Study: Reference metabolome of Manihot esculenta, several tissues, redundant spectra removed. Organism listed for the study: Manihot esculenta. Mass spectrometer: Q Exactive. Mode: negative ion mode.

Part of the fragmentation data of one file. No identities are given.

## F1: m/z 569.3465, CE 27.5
m/z	RA
487.343	100
569.347	53

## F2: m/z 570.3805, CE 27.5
m/z	RA
59.014	4
497.364	100

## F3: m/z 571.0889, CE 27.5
m/z	RA
104.027	11
148.017	12
176.012	100
191.035	47
266.022	11
294.017	10
309.040	13
497.053	13
527.097	9
571.089	79

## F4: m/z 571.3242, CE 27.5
m/z	RA
61.988	100

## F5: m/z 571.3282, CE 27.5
m/z	RA
157.123	100

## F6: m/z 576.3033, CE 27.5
m/z	RA
61.988	100

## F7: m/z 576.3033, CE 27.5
m/z	RA
61.988	100

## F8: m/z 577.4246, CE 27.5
m/z	RA
277.217	100
577.425	53

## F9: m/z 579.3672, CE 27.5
m/z	RA
59.014	7
437.346	4
497.364	100
498.366	6
579.367	50

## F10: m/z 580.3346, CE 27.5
m/z	RA
61.988	100
282.252	3

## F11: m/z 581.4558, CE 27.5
m/z	RA
279.233	100
581.456	48

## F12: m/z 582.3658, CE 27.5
m/z	RA
59.014	100
279.233	20

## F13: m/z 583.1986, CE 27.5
m/z	RA
78.959	100
115.921	40
116.928	32
152.996	47
179.892	36
180.900	24
196.895	57
236.926	19
255.232	12
583.199	90

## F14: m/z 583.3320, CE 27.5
m/z	RA
164.048	5
487.343	100
488.346	5

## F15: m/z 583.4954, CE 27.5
m/z	RA
253.217	100

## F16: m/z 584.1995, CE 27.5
m/z	RA
59.014	5
61.988	100

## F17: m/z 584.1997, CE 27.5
m/z	RA
61.988	100

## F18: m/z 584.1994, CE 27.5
m/z	RA
61.988	100

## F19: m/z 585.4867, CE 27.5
m/z	RA
281.249	100
307.192	3
585.487	47

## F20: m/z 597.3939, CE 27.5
m/z	RA
55.041	62
56.005	58
280.708	100
328.953	83

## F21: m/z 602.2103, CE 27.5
m/z	RA
61.988	100

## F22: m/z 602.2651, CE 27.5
m/z	RA
99.926	10
116.929	100

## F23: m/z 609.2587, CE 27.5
m/z	RA
99.926	9
116.928	100
116.972	7

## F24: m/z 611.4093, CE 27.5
m/z	RA
153.082	81
217.968	81
289.894	88
323.820	100
404.914	91
405.376	98
542.458	90

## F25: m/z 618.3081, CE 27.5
m/z	RA
61.988	100

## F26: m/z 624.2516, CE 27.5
m/z	RA
61.988	100

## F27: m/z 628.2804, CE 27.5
m/z	RA
99.926	10
116.929	100

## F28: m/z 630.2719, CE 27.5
m/z	RA
61.988	77
253.087	7
267.103	3
268.111	75
283.134	100
284.138	3
567.276	60
568.278	4

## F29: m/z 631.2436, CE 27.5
m/z	RA
99.926	9
116.929	100

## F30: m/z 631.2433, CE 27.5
m/z	RA
99.926	9
116.929	100

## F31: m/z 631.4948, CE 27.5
m/z	RA
277.217	100

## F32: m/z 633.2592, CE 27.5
m/z	RA
99.926	9
116.929	100

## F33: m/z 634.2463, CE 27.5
m/z	RA
99.926	8
116.928	100
116.972	8
145.030	7

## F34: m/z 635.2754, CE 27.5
m/z	RA
99.926	9
116.929	100
116.972	5

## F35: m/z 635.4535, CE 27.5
m/z	RA
59.014	100

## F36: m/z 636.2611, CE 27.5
m/z	RA
99.926	5
116.929	100
116.972	4

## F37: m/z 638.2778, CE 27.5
m/z	RA
99.926	5
116.929	100
116.972	5

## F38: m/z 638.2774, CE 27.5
m/z	RA
99.926	6
116.929	100

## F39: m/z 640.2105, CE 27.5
m/z	RA
61.988	100

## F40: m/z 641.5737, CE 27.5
m/z	RA
283.265	100
284.268	4

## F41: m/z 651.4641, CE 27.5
m/z	RA
299.202	100
300.206	5

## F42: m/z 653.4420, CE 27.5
m/z	RA
60.900	2
61.988	3
84.000	2
96.960	10
367.396	3
586.999	3
653.443	100

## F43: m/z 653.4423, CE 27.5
m/z	RA
61.988	2
64.057	1
254.766	1
315.762	1
617.463	1
653.443	100

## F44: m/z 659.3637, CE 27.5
m/z	RA
59.014	100
141.017	44

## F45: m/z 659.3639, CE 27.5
m/z	RA
59.014	100
141.017	45

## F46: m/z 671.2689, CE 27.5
m/z	RA
78.959	2
115.087	2
133.825	2
255.233	2
339.008	2
442.867	2
462.353	2
530.650	2
561.088	2
671.269	100

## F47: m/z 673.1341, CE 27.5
m/z	RA
52.157	57
52.680	47
69.876	68
83.130	52
83.446	58
107.813	47
108.889	56
121.030	100
203.384	60

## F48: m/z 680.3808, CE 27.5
m/z	RA
61.988	100

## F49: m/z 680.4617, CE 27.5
m/z	RA
61.988	100

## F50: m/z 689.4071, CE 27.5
m/z	RA
105.035	2
132.022	13
133.030	27
160.017	53
161.024	6
175.040	65
177.019	2
674.386	2
689.407	100

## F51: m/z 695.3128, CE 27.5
m/z	RA
59.014	100
78.959	5
695.313	26

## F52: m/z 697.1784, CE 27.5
m/z	RA
59.014	100

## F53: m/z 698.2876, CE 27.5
m/z	RA
59.014	5
61.988	100

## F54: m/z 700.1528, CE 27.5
m/z	RA
59.014	4
61.988	100

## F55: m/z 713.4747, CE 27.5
m/z	RA
225.161	1
677.496	3
713.475	100

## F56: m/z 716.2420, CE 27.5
m/z	RA
61.988	100

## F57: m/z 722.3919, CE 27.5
m/z	RA
61.988	100

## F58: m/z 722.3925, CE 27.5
m/z	RA
61.988	100

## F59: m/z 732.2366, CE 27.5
m/z	RA
61.988	100

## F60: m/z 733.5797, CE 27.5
m/z	RA
455.354	100
456.356	6
